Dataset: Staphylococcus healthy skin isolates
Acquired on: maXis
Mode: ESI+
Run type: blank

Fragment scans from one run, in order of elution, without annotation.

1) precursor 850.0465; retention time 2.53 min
850.0404:25 809.9832:8 809.0280:18 808.9848:10 807.9976:100 807.9128:8 675.9748:13 655.9870:7 543.9777:7 432.9642:7 422.9801:8 327.0179:7 295.9253:9 267.1113:5 257.9560:7 248.9130:16 227.9230:7 225.9423:9

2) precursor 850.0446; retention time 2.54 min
850.0370:21 809.0046:24 808.9357:8 808.0019:100 695.9570:5 676.0095:7 675.9423:19 655.9787:6 636.9398:7 563.9749:10 451.9650:5 436.8691:7 359.9473:7 339.9094:5 320.9408:6 318.9498:7 256.9689:7 236.9618:6

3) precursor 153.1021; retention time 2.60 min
153.1014:100 136.0742:10

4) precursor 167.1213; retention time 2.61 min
167.1195:100 162.0176:14 149.8967:12 139.1249:22 137.9828:12 123.1219:16 120.9821:15 109.1059:12

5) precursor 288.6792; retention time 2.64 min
255.0243:6 253.2073:6 251.1521:16 247.0742:9 245.0752:6 244.0254:6 223.1608:11 221.0812:8 214.0582:13 189.0234:8 178.1349:7 155.0930:5 138.0662:7 118.0717:11 117.0546:7 116.0718:100 116.0321:11 111.0785:10

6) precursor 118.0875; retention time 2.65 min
118.0861:100 88.5974:4

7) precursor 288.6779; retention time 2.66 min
271.2396:14 266.0674:13 253.1502:18 251.1555:58 249.1800:14 227.1220:3 223.1626:14 223.1382:19 217.9802:14 178.1414:16 116.0731:100 111.0698:17

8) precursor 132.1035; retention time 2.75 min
132.1018:100 87.1016:13 86.0970:15

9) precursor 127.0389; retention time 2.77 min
127.0377:100 100.0737:15

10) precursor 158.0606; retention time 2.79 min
158.0617:100 151.9645:9 125.0047:6 118.9844:7 94.1035:3

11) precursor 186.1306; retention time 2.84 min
181.9562:38 181.1076:30 167.1273:18 163.1162:100 152.9744:17 140.1084:42 121.0702:32

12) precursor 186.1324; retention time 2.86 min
186.1341:89 181.1155:19 168.0557:16 167.1448:13 164.1465:4 164.1186:16 163.1120:100 145.1133:20 140.0823:23 128.0963:28 121.0663:10 112.0377:15

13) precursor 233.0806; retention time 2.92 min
233.0780:100 217.0938:15 194.1175:18 128.9679:18 97.9915:14

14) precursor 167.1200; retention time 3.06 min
162.0123:26 143.9940:40 125.9848:100 124.0922:45 121.0911:30 109.0642:51

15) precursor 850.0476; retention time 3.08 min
850.0457:27 809.0230:22 807.9973:100 807.6488:8 734.9741:8 690.9648:7 675.9821:14 675.8773:7 601.0373:8 592.9944:7 563.8785:8 543.9366:7 502.9911:7 460.9907:7 447.7790:6 338.9459:7 300.9281:7 292.9425:7

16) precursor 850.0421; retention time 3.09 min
850.0303:40 822.1425:6 809.0080:26 807.9931:100 807.8772:7 676.9758:6 675.9761:13 563.9647:6 563.8820:5 523.9642:6 342.9362:8 328.9590:5 324.9196:6 319.9265:8 258.9627:6 245.9905:6 227.9353:6 175.9893:5

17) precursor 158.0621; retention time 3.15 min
158.0606:100 154.9460:17

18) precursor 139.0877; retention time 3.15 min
139.0884:100 122.0797:5 121.0777:15 121.0307:3 114.9650:2 109.0698:4 91.0554:4

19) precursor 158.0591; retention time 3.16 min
158.0614:100 146.9588:6 132.9619:13 124.9999:6 118.0839:18 76.0794:7

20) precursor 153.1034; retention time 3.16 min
153.1016:100 107.9584:5

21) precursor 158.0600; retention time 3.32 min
158.0634:100 141.0507:11 140.9759:6 128.9561:9

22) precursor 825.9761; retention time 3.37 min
825.9791:100 784.9293:14 662.9520:12 657.9949:11 628.9810:12 613.0484:15 581.9312:25 543.1266:12 449.9022:14 442.0761:11 375.8946:23 333.9163:13 333.1820:11 315.8983:19 297.9337:16 296.1520:19 247.9284:13 228.9314:16

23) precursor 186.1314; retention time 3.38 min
186.1327:64 182.1289:7 181.1349:13 181.1041:7 164.1200:16 163.1172:100 163.0416:8 159.1058:9 157.1312:8 145.1063:6 145.0867:9 127.0939:20 116.0056:5 103.0571:10 96.0144:8 93.0449:7 89.0474:11 78.9984:9

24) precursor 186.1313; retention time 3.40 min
186.1310:76 182.1282:8 181.1175:16 181.0938:9 175.0260:9 165.1210:9 164.1096:10 164.0952:11 163.1151:100 162.0937:8 146.1056:7 145.1062:19 130.8602:8 121.0714:14 115.0767:7 86.0989:6 79.0256:8 75.0257:6

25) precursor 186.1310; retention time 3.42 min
186.1312:100 182.1312:10 181.1162:10 181.0228:12 169.0721:11 164.1124:19 163.1181:98 163.0874:6 146.0943:12 145.0884:10 129.0937:10 128.0979:10 127.0932:25 121.0778:11 107.0580:9 101.0417:11 99.9640:12 88.0780:12

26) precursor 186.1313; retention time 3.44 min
186.1317:100 182.1397:8 181.9587:6 181.1273:27 181.0701:2 164.1253:21 163.9389:6 163.1152:66 151.1061:6 145.1104:16 139.9852:7 127.0960:6 124.0855:3 117.0626:5 107.0508:9

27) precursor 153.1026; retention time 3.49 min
153.1012:100 148.9778:11 135.0417:14 126.0345:13 108.0435:16 97.9499:11

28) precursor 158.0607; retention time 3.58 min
158.0614:100 139.1057:28 129.0173:10 106.9893:25

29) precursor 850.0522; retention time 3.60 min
850.0402:52 809.9811:10 809.0120:24 807.9904:100 807.9070:14 807.8649:9 695.9843:14 675.9877:35 675.9538:12 647.6565:9 583.9721:13 564.9601:10 543.9666:11 482.9929:12 472.9421:9 322.9231:14 271.0350:14 161.0938:11

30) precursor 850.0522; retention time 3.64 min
850.0581:41 810.0139:8 809.0273:18 808.9702:15 808.0078:100 807.9234:25 675.9891:14 655.9702:7 563.9600:12 388.9884:6 386.9801:8 320.9353:11 262.9114:6 245.9391:7 237.9585:10 236.9675:8 233.1318:7 227.9204:9

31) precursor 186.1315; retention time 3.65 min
186.1330:100 181.1264:22 171.0400:6 165.1127:9 164.1119:10 163.1159:100 161.9848:7 157.1312:9 146.1095:7 145.1063:27 127.0948:13 127.0654:8 123.0823:7 121.0672:9 99.0619:10 93.0014:5 91.9853:8 75.0283:10

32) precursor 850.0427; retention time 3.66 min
850.0487:32 809.0051:21 807.9916:100 746.2328:9 675.9831:27 655.9842:11 543.9572:12 452.9513:8 451.9585:11 333.1628:8 327.9804:7 299.9196:13 297.9225:7 256.9705:8 246.9277:8 236.9673:9 224.7951:9 99.9977:8

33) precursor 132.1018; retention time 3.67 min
132.1044:100 86.0975:77

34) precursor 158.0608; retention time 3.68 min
158.0590:100 146.9618:11 141.0962:14 140.0215:13 130.0484:13 127.0445:9

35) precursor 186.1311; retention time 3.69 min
183.1091:9 183.0867:3 182.1275:11 181.1230:27 180.0248:6 167.1130:8 164.1200:5 164.0916:6 164.0587:8 163.1169:100 145.1056:23 139.0750:3 129.0775:8 127.0936:48 127.0614:9 103.0570:9 97.9716:8 86.0616:9

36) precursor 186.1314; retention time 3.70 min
186.1308:68 184.0858:9 181.1157:13 171.1143:6 167.1171:8 164.1193:12 163.1121:100 145.1111:5 145.1038:4 141.0905:8 134.9792:7 127.0916:9 116.9948:8 101.0395:7 95.0201:8

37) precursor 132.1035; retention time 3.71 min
132.1023:100 86.0972:86

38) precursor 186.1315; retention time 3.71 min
186.1310:56 181.1264:13 164.1174:4 163.1153:100 147.0894:2 145.1035:17 140.0831:3 127.0936:5 125.0262:7 112.1144:6 75.0197:4

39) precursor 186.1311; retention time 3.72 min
186.1323:100 182.1283:10 181.1287:32 180.9901:3 164.1256:9 164.1074:13 163.1165:83 163.0818:6 163.0605:5 146.0982:11 145.1048:7 142.1557:10 127.0909:21 125.0580:7 93.0388:5

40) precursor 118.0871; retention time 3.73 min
118.4333:5 118.2799:5 118.0866:100 118.0583:26

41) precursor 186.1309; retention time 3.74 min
186.1329:100 182.1322:16 181.1217:24 169.1199:2 165.1089:8 163.1124:84 162.0097:2 161.9721:4 161.1066:5 147.0807:9 145.1060:11 135.0812:2 127.1672:2 127.0963:5 121.0636:7 96.9825:7 89.0344:6 75.0278:11

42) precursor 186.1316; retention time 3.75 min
186.1317:100 182.1224:10 181.1250:19 170.0480:4 164.1162:4 163.1477:5 163.1134:73 163.0722:3 162.9832:2 145.1074:15 143.9957:4 143.0802:3 127.0893:8 97.0867:2

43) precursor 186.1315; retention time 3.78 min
186.1306:100 182.1314:5 182.0968:6 181.1306:11 167.0859:6 164.1161:10 163.1147:85 163.0863:4 145.1013:21 127.0938:6 121.0649:2 107.0593:5 107.0394:2 93.0180:7

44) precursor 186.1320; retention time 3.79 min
186.1311:100 183.1190:6 181.1230:35 164.1162:12 164.1040:11 164.0813:5 163.9956:4 163.1163:87 163.0723:7 145.1031:21 127.0884:20 103.0541:9 101.0361:10 99.0667:8 97.9954:7 89.0375:7

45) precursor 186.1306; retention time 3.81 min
182.1273:27 181.1259:40 180.0142:6 167.1122:4 165.1170:9 164.1185:12 163.1134:100 146.1045:9 145.1041:38 135.0744:6 127.0945:25

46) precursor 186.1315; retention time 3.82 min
186.1325:57 181.1275:29 165.9876:3 164.1183:23 163.1139:100 157.1393:3 146.1176:3 145.1045:9 127.0949:19 107.0552:7 99.0836:4 93.0380:4 89.0411:7

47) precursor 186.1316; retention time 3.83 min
186.1322:59 182.1299:9 181.9396:5 181.1224:34 181.0320:4 166.0941:4 165.1198:5 164.1200:15 163.1147:100 163.0663:4 145.0940:5 145.0328:5 139.0788:5 136.0936:6 135.0936:8 127.0942:11 99.0618:21 85.0487:4

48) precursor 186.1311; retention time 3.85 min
186.1337:66 182.1295:4 181.1257:27 181.0891:5 179.9156:3 169.0888:4 164.1086:4 163.1144:100 163.0534:3 161.1006:7 146.1129:5 145.1026:16 135.0880:6 127.0836:4 112.0756:6 93.0376:11 75.0302:4

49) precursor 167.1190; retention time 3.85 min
167.1176:100 162.0073:44 143.9992:19 140.1311:19 139.1205:16 125.9821:9 124.0837:23 84.9645:14 84.9537:16

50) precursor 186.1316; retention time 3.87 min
186.1314:100 183.1209:4 181.1265:43 181.1027:8 164.1167:22 163.1154:94 163.0830:11 157.1259:4 146.1043:6 145.1029:15 127.0826:9 125.0554:6 121.0707:9 115.0437:5 114.0893:6 93.0261:6 86.0952:4 75.0245:5

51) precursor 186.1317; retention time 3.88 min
186.1298:69 181.1267:44 181.0943:6 164.1241:6 164.1027:7 163.1149:100 161.0967:5 145.1031:15 128.0935:6 127.0961:55 121.0745:4 117.0724:7 111.0494:9 99.0665:6 75.0230:7

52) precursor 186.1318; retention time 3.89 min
186.1284:50 182.1276:3 181.1226:23 168.1225:4 164.1164:3 164.0907:5 163.1160:100 157.1352:5 154.0537:5 145.1044:7 127.0908:8 121.0717:3 107.9766:2 99.0608:6

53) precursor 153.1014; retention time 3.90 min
153.1029:100 135.0898:18

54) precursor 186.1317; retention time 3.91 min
186.1317:48 183.1329:2 182.1226:3 181.1256:27 167.0628:3 164.1211:9 164.0990:3 163.1170:100 162.9071:5 161.0778:2 140.1164:3 127.0915:10 97.0456:3 93.0359:6

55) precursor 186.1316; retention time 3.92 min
186.1313:95 184.0885:5 182.1143:8 181.1245:43 181.0759:5 165.1143:4 164.1181:17 164.0995:7 163.1162:100 163.0634:4 163.0430:3 157.1298:5 145.1038:14 142.9929:4 127.0953:4 107.0559:11 99.0632:4 89.0396:3

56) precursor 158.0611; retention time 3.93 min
158.0616:100 130.0672:23

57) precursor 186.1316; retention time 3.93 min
186.1327:86 182.1219:6 181.1234:25 181.0817:4 164.1236:5 164.1074:7 163.1157:100 145.1017:4 145.0164:6 127.0930:10 125.0892:4 123.1017:3 117.0738:4 115.0553:4 111.0480:6 99.0664:4 89.0407:4 77.0076:4

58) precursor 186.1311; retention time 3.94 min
186.1316:53 182.1203:10 181.1277:36 167.1444:4 164.1201:8 163.1147:100 163.0787:11 146.1037:5 145.0999:10 141.0748:8 140.1067:12 127.0996:9

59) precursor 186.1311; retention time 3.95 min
186.1322:77 182.1286:4 181.1251:21 181.0834:3 168.1095:3 164.1180:11 164.0987:6 163.1156:100 163.0847:6 161.0926:2 145.1056:7 129.0903:3 127.0950:14 107.0507:3 103.0575:2 99.0668:2 94.9926:2 93.0243:3

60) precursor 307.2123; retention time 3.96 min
307.2142:100 305.0602:13 303.1404:9 291.1471:7 290.1096:9 283.0818:11 241.1093:10 240.1120:7 238.1857:7 223.1077:18 211.1505:27 180.0170:12 171.0098:19 155.0277:16 153.9970:9 133.0782:16 121.0152:9 97.0641:4

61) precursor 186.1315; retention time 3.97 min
186.1294:60 182.1280:3 181.9611:5 181.1274:22 170.0616:5 167.1421:4 165.1228:2 164.1146:7 163.1136:100 163.0690:4 162.8225:6 146.1068:9 145.1089:19 145.0874:5 143.0915:5 127.0913:16

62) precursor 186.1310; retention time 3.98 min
186.1312:50 182.1339:8 182.0447:2 181.1285:15 179.9648:7 168.0876:8 167.1421:7 164.1215:20 163.1145:100 139.1013:8 137.1075:5 103.0534:7 100.0600:6

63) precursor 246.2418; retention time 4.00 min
156.0858:62 133.0860:45 127.0753:39 124.0881:100 120.0835:90 106.0848:43

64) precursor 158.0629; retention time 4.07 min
158.0617:100 130.0750:11

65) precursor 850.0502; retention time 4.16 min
808.9991:12 808.9550:26 808.0076:100 807.9006:16 807.7989:8 695.9726:11 675.9787:31 655.9764:13 543.7047:8 432.8611:9 431.9460:9 411.9405:8 359.9440:10 352.9185:10 319.9273:8 246.8860:9 245.9421:16 238.9525:8

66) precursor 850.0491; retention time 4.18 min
850.0427:45 809.0184:29 808.0054:100 807.0306:5 676.0167:6 675.9636:7 675.8240:5 563.9459:12 531.0363:6 485.9274:6 461.8825:5 451.9634:7 433.0613:7 396.2357:5 382.1750:6 329.9811:5 246.9319:6 175.0048:7

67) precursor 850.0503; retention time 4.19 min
850.0464:55 810.9924:6 810.0079:5 809.0051:27 808.0049:100 807.9245:14 807.8591:6 695.9941:7 694.0079:7 675.9885:13 543.9514:16 521.3388:6 456.7897:5 436.9334:6 379.8389:26 299.9483:6 299.8667:8 244.9373:6

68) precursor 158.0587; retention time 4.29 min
158.0567:100 139.0995:11 132.0993:16 130.0686:14

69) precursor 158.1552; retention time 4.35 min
158.1558:100 125.0006:6 103.0934:8 102.0905:9 97.0604:5

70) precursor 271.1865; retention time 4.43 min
271.1878:100 269.1219:17 251.1269:17 249.0236:5 243.1087:10 211.1489:11 179.0660:9 158.1263:15

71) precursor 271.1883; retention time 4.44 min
271.1887:100 253.2017:10 250.9694:15 249.0950:7 213.0782:11 211.2056:9 211.1471:11 211.0763:20 166.1207:5 150.0626:12

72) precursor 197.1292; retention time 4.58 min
197.1309:100 194.0367:3 170.1374:4 169.1373:12 135.1098:3 98.0537:3

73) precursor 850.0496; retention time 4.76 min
809.0335:23 808.9641:14 808.0089:100 807.8628:11 681.0640:9 676.9924:9 583.9866:10 564.9227:10 558.2691:10 471.9517:9 439.9967:11 394.8375:10 369.9624:9 319.9263:10 297.9130:10 245.9426:10 245.9120:11 236.9694:9

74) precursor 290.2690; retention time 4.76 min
290.2670:100 267.0239:8 243.1745:7 242.2491:22 223.1083:8 206.0333:8 166.0984:12 140.0577:12 134.8242:5 118.0853:10
